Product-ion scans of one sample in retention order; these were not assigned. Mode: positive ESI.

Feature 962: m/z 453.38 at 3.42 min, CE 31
mz = [435.36, 436.34, 209.17, 336.19, 226.21, 210.13]
intensity = [100, 31, 11, 8, 6, 5]

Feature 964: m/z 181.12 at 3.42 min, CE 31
mz = [134.13, 133.19, 135.11, 149.06, 163.06, 136.10, 161.99, 161.02]
intensity = [100, 54, 29, 8, 7, 4, 3, 2]

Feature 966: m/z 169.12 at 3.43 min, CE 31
mz = [151.09, 150.18, 137.00, 141.13, 123.15]
intensity = [100, 80, 7, 6, 3]

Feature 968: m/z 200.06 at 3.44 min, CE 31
mz = [182.13, 154.07, 181.06, 183.09, 125.16, 74.10, 124.22, 167.05, 111.08, 153.22, 100.06, 171.12, 163.12, 172.16, 168.19, 135.16, 155.05, 169.13, 158.23, 126.20, 156.98, 139.23]
intensity = [100, 55, 28, 21, 14, 14, 10, 9, 6, 6, 5, 4, 4, 4, 3, 3, 3, 3, 2, 2, 2, 2]

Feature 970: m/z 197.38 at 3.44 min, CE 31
mz = [124.04, 179.14, 180.20, 135.17, 169.28, 165.15, 164.29, 168.16, 136.25, 152.17, 161.19, 178.33, 166.16]
intensity = [100, 16, 7, 4, 4, 3, 3, 3, 2, 2, 2, 2, 2]

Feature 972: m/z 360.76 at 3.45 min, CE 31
mz = [313.20, 317.11, 342.16, 314.24, 312.23, 315.84, 298.20, 343.06, 318.23, 341.28, 350.89, 300.17, 332.24, 193.31, 198.15, 302.14, 333.27, 331.45, 340.66, 297.40, 289.25, 214.15]
intensity = [100, 90, 79, 62, 46, 25, 24, 22, 20, 15, 13, 13, 13, 12, 11, 11, 8, 8, 7, 7, 6, 6]

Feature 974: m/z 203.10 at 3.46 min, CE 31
mz = [159.07, 185.11, 156.11, 160.25, 184.12, 186.25, 158.08, 111.98, 121.15, 138.36, 175.16, 168.08, 174.19, 166.23]
intensity = [100, 24, 23, 15, 9, 7, 7, 4, 3, 3, 2, 2, 2, 2]

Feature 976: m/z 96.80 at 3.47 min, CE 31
mz = [68.07, 69.09, 55.20, 79.14]
intensity = [100, 88, 45, 31]

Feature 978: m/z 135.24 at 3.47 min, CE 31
mz = [89.19, 135.16, 107.07, 117.11]
intensity = [100, 21, 6, 3]

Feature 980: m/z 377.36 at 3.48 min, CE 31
mz = [359.14, 358.24, 333.21, 257.21, 334.25, 360.18, 256.18, 243.09, 268.16, 135.20, 332.16, 317.26, 244.25, 341.09, 242.05, 331.20, 344.20, 377.27, 330.33, 133.21, 312.25, 349.17]
intensity = [100, 95, 82, 75, 68, 65, 57, 57, 53, 52, 52, 36, 36, 36, 34, 31, 30, 27, 27, 25, 22, 21]

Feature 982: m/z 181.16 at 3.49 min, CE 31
mz = [134.13, 133.16, 135.12, 132.30, 162.15]
intensity = [100, 64, 23, 5, 3]

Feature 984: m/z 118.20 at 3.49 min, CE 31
mz = [72.13]
intensity = [100]

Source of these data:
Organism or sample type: Rattus norvegicus
MS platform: Thermo Q Exactive Orbitrap
Material: brain tissue
Method: positive mode, reversed phase C18-PFP
Sample: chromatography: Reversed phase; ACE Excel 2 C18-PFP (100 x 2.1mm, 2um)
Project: Cocaine administration and withdrawal
Accession: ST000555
